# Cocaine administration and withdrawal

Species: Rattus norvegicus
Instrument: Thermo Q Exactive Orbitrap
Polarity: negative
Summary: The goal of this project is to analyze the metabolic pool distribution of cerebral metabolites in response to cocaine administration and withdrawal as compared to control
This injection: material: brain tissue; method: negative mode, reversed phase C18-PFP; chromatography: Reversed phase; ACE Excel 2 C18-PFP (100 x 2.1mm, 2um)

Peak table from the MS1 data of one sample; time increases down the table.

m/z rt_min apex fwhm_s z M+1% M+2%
816.5 0.66 1.5e4 3 - - -
603.9 0.66 1.4e4 3 - - -
641.0 0.66 1.4e4 4 - - -
768.9 0.66 1.4e4 4 - - -
851.2 0.66 1.3e4 4 - - -
414.9 0.66 1.2e4 6 - - -
569.0 0.66 1.2e4 3 - - -
581.8 0.66 1.2e4 5 - - -
492.0 0.66 1.2e4 4 - - -
680.0 0.66 1.1e4 2 - - -
909.4 0.66 1.1e4 3 - - -
685.0 0.66 1.1e4 4 - - -
746.1 0.66 1.1e4 5 - - -
114.1 0.66 1.0e4 5 - - -
276.1 0.67 4.6e4 2 - - -
252.0 0.67 4.4e4 3 - - -
441.9 0.67 3.4e4 4 - - -
288.0 0.67 3.3e4 4 - - -
854.9 0.67 3.0e4 3 - - -
285.0 0.67 3.0e4 3 - - -
822.6 0.67 2.8e4 2 - - -
829.4 0.67 2.7e4 3 - - -
794.5 0.67 2.6e4 3 - - -
328.2 0.67 2.5e4 4 - - -
556.0 0.67 2.5e4 2 - - -
561.8 0.67 2.4e4 3 - - -
782.6 0.67 2.3e4 3 - - -
613.8 0.67 2.3e4 5 - - -
526.0 0.67 2.3e4 4 - - -
492.9 0.67 2.3e4 2 1 51 -
309.1 0.67 2.3e4 6 - - -
530.0 0.67 2.3e4 4 - - -
435.1 0.67 2.2e4 4 - - -
872.6 0.67 2.2e4 2 - - -
321.0 0.67 2.1e4 4 - - -
753.8 0.67 2.1e4 4 - - -
640.5 0.67 2.1e4 3 - - -
416.0 0.67 2.0e4 3 - - -
458.9 0.67 2.0e4 4 - - -
839.9 0.67 2.0e4 3 - - -
779.6 0.67 2.0e4 4 - - -
211.1 0.67 1.9e4 4 - - -
423.0 0.67 1.9e4 4 - - -
466.1 0.67 1.9e4 5 - - -
433.0 0.67 1.8e4 3 - - -
835.0 0.67 1.8e4 2 - - -
440.8 0.67 1.8e4 2 - - -
762.7 0.67 1.7e4 4 - - -
417.8 0.67 1.7e4 3 - - -
504.0 0.67 1.7e4 3 - - -
938.0 0.67 1.7e4 4 - - -
423.9 0.67 1.7e4 4 - - -
611.8 0.67 1.7e4 3 - - -
701.9 0.67 1.6e4 4 - - -
510.9 0.67 1.6e4 3 - - -
599.9 0.67 1.6e4 4 - - -
600.8 0.67 1.6e4 3 - - -
730.5 0.67 1.5e4 2 - - -
498.0 0.67 1.5e4 5 - - -
274.2 0.67 1.4e4 4 - - -
980.0 0.67 1.3e4 4 - - -
573.0 0.67 1.0e4 3 - - -
402.9 0.68 4.2e4 2 - - -
381.1 0.68 4.1e4 3 - - -
395.0 0.68 3.7e4 3 - - -
226.0 0.68 3.3e4 3 - - -
313.0 0.68 2.6e4 4 - - -
830.3 0.68 2.6e4 3 - - -
281.1 0.68 2.5e4 2 - - -
598.7 0.68 2.5e4 4 - - -
425.9 0.68 2.5e4 4 - - -
464.9 0.68 2.3e4 4 - - -
963.7 0.68 2.0e4 4 - - -
147.1 0.68 2.0e4 2 - - -
884.3 0.68 2.0e4 3 - - -
612.9 0.68 1.8e4 4 - - -
827.8 0.68 1.8e4 4 - - -
634.9 0.68 1.8e4 4 - - -
434.1 0.68 1.8e4 4 - - -
476.8 0.68 1.7e4 3 - - -
380.0 0.68 1.6e4 4 - - -
392.9 0.68 1.6e4 6 - - -
399.1 0.68 1.6e4 2 - - -
265.1 0.68 1.5e4 4 - - -
758.1 0.68 1.5e4 4 - - -
962.8 0.68 1.5e4 3 - - -
247.0 0.68 1.5e4 5 - - -
571.9 0.68 1.4e4 2 - - -
445.9 0.68 1.3e4 4 - - -
580.8 0.68 1.2e4 3 - - -
263.0 0.69 4.4e4 4 1 26 -
123.1 0.69 4.3e4 2 - - -
251.0 0.69 4.1e4 3 - - -
222.1 0.69 3.9e4 4 - - -
130.1 0.69 3.9e4 2 - - -
411.1 0.69 3.8e4 2 - - -
348.0 0.69 3.8e4 3 - - -
410.1 0.69 3.4e4 2 - - -
231.1 0.69 2.7e4 4 - - -
982.7 0.69 2.1e4 4 - - -
442.9 0.69 2.1e4 3 - - -
171.0 0.69 2.0e4 2 - - -
558.9 0.69 1.9e4 4 - - -
370.9 0.69 1.9e4 4 - - -
638.7 0.69 1.9e4 4 - - -
162.1 0.69 1.8e4 2 - - -
903.7 0.69 1.6e4 4 - - -
931.8 0.69 1.5e4 4 - - -
153.1 0.69 1.5e4 2 - - -
386.0 0.69 1.5e4 3 - - -
203.0 0.69 1.5e4 5 - - -
239.1 0.69 1.4e4 2 - - -
898.1 0.69 1.4e4 2 - - -
994.2 0.69 1.3e4 3 - - -
460.0 0.69 1.3e4 2 - - -
469.0 0.69 1.2e4 2 - - -
490.9 0.69 1.2e4 4 - - -
132.1 0.69 1.1e4 2 - - -
436.9 0.69 4.2e4 2 - - -
429.9 0.69 3.9e4 3 - - -
149.1 0.69 3.9e4 4 - - -
350.2 0.69 3.7e4 2 - - -
166.1 0.69 3.6e4 2 - - -
382.0 0.69 3.5e4 3 - - -
116.1 0.69 3.2e4 4 - - -
636.9 0.69 2.1e4 4 - - -
223.0 0.69 1.8e4 5 - - -
370.0 0.69 1.6e4 4 - - -
219.0 0.69 1.6e4 3 - - -
549.9 0.69 1.6e4 2 - - -
194.1 0.69 1.2e4 2 - - -
220.1 0.69 1.1e4 2 - - -
266.2 0.69 8.9e3 3 - - -
705.0 0.69 8.6e3 5 - - -
338.0 0.70 2.3e4 5 - - -
209.0 0.70 2.2e4 2 - - -
257.0 0.70 2.0e4 2 - - -
277.1 0.70 1.8e4 4 - - -
170.1 0.70 1.4e4 3 - - -
356.1 0.70 1.1e4 2 - - -
354.1 0.71 4.2e4 2 - - -
103.1 0.71 3.1e4 4 - - -
369.0 0.71 2.9e4 5 - - -
552.9 0.71 2.3e4 1 - - -
121.1 0.71 2.3e4 2 - - -
349.1 0.71 2.0e4 4 - - -
378.3 0.71 1.7e4 1 - - -
273.0 0.71 1.7e4 1 - - -
109.1 0.71 1.6e4 1 - - -
133.1 0.71 1.1e4 1 - - -
205.1 0.71 8.0e3 3 - - -
524.0 0.71 6.1e3 3 - - -
688.9 0.71 4.6e4 2 - - -
543.9 0.71 3.7e4 1 - - -
708.5 0.71 3.1e4 3 - - -
379.0 0.71 2.3e4 2 - - -
698.9 0.71 1.9e4 1 - - -
363.0 0.71 1.7e4 4 - - -
469.9 0.71 1.7e4 2 - - -
189.0 0.71 1.6e4 2 - - -
843.8 0.72 2.4e4 1 - - -
714.6 0.72 2.0e4 2 - - -
692.5 0.72 1.3e4 2 - - -
386.4 0.72 1.1e4 2 - - -
876.1 0.72 9.3e3 3 - - -
678.0 0.72 8.0e3 2 - - -
482.3 0.72 5.9e3 2 - - -
856.8 0.72 1.9e4 2 - - -
878.4 0.72 7.0e3 2 - - -
772.9 0.73 3.8e4 2 1 45 -
709.8 0.73 1.5e4 2 - - -
960.2 0.73 1.4e4 3 - - -
941.8 0.73 1.2e4 2 - - -
256.1 0.73 1.0e4 4 - - -
528.0 0.73 7.9e3 3 - - -
431.1 0.73 7.8e3 3 - - -
928.1 0.73 6.6e3 2 - - -
791.5 0.73 6.2e3 2 - - -
645.2 0.73 5.9e3 2 - - -
207.9 0.74 4.7e4 2 - - -
599.1 0.74 4.3e4 2 1 26 -
870.1 0.74 3.0e4 2 1 34 -
883.0 0.74 2.6e4 2 1 72 -
818.0 0.74 2.1e4 3 1 36 -
708.9 0.74 1.9e4 3 - - -
986.3 0.74 1.8e4 2 1 18 -
953.1 0.74 1.2e4 2 - - -
435.2 0.74 1.1e4 2 - - -
97.0 0.74 1.1e4 8 - - -
872.3 0.74 9.4e3 3 - - -
326.3 0.74 7.6e3 2 - - -
968.0 0.74 7.5e3 2 - - -
869.2 0.74 5.7e3 3 - - -
443.9 0.75 4.4e4 2 - - -
516.2 0.75 3.1e4 4 - - -
992.1 0.75 2.7e4 2 - - -
618.0 0.75 2.6e4 2 1 42 16
697.2 0.75 2.2e4 2 1 34 -
701.9 0.75 2.0e4 2 1 37 -
960.7 0.75 1.7e4 3 - - -
